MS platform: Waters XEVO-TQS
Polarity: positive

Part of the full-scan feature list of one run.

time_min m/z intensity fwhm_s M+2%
7.02 674.029 6.2e7 8 -
7.02 674.093 5.4e7 10 -
7.05 540.030 9.3e7 6 -
7.05 629.598 8.9e7 8 -
7.05 584.974 8.4e7 6 -
7.05 673.773 8.3e7 8 -
7.05 629.662 7.6e7 6 -
7.05 539.901 7.5e7 6 -
7.05 585.038 7.3e7 6 -
7.05 583.758 5.7e7 6 -
7.19 59.139 4.5e7 14 -
7.22 58.883 4.3e7 12 -
7.22 58.755 4.1e7 10 -
7.22 363.572 4.0e7 14 -
7.22 58.947 3.9e7 12 -
7.22 58.627 3.0e7 10 -
7.22 363.700 2.1e7 10 -
7.26 634.016 9.3e7 6 -
7.26 590.032 9.3e7 8 -
7.26 590.928 9.0e7 8 -
7.26 590.544 9.0e7 8 -
7.26 590.608 8.9e7 8 -
7.26 634.784 8.9e7 6 -
7.26 634.912 8.7e7 6 -
7.26 635.040 8.6e7 6 -
7.26 634.848 8.4e7 6 -
7.26 678.191 8.3e7 6 -
7.26 590.864 8.2e7 8 -
7.26 546.880 8.2e7 8 -
7.26 678.575 8.0e7 6 -
7.26 590.672 8.0e7 8 -
7.26 590.736 8.0e7 8 -
7.26 589.968 7.9e7 8 -
7.26 678.511 7.9e7 6 -
7.26 678.319 7.8e7 8 -
7.26 633.952 7.8e7 6 -
7.26 678.383 7.7e7 8 -
7.26 678.639 7.7e7 6 -
7.26 678.255 7.6e7 6 -
7.26 678.447 7.6e7 6 -
7.26 591.120 7.5e7 8 -
7.26 678.063 7.4e7 8 -
7.26 590.992 7.1e7 8 -
7.26 590.800 7.0e7 8 -
7.26 679.023 6.7e7 6 -
7.26 722.237 5.3e7 8 -
7.26 722.109 5.3e7 10 -
7.26 722.558 4.9e7 8 -
7.26 722.365 4.8e7 8 -
7.26 358.257 4.4e7 10 -
7.26 59.075 4.1e7 14 -
7.26 464.928 3.6e7 8 -
7.26 464.992 3.5e7 8 -
7.26 465.056 3.3e7 8 -
7.26 358.193 3.3e7 8 -
7.26 462.943 3.2e7 8 -
7.26 464.672 3.0e7 8 -
7.26 464.736 3.0e7 8 -
7.26 462.879 2.9e7 8 -
7.26 363.636 2.8e7 10 -
7.26 464.608 2.7e7 8 -
7.29 546.304 9.3e7 8 -
7.29 546.560 9.3e7 8 -
7.29 546.048 9.1e7 10 -
7.29 546.176 8.9e7 8 -
7.29 546.624 8.2e7 8 -
7.29 546.688 7.4e7 8 -
7.29 502.319 7.3e7 8 -
7.29 546.944 7.0e7 8 -
7.29 546.752 7.0e7 8 -
7.29 547.008 6.8e7 8 -
7.29 502.191 6.6e7 8 -
7.29 502.383 6.5e7 10 -
7.29 502.127 6.4e7 10 -
7.29 502.447 6.1e7 8 -
7.29 502.511 6.0e7 10 -
7.29 502.831 5.5e7 10 -
7.29 59.011 4.1e7 14 -
7.29 658.536 4.0e7 24 -
7.29 59.203 3.8e7 12 -
7.29 658.344 3.7e7 20 -
7.29 658.920 3.5e7 22 -
7.29 659.112 3.1e7 20 -
7.32 147.390 4.3e7 14 -
7.32 658.792 3.9e7 27 -
7.32 658.664 3.9e7 27 -
7.32 570.185 3.4e7 10 -
7.32 658.152 3.4e7 22 -
7.32 570.313 3.3e7 10 -
7.32 570.249 3.2e7 10 -
7.32 569.993 2.9e7 8 -
7.36 658.472 4.2e7 24 -
7.36 658.408 3.7e7 20 -
7.36 658.856 3.6e7 20 -
7.36 659.048 3.6e7 20 -
7.36 658.088 3.5e7 27 -
7.36 526.328 3.5e7 8 -
7.36 658.280 3.4e7 20 -
7.36 658.984 3.4e7 24 -
7.36 526.264 3.3e7 8 -
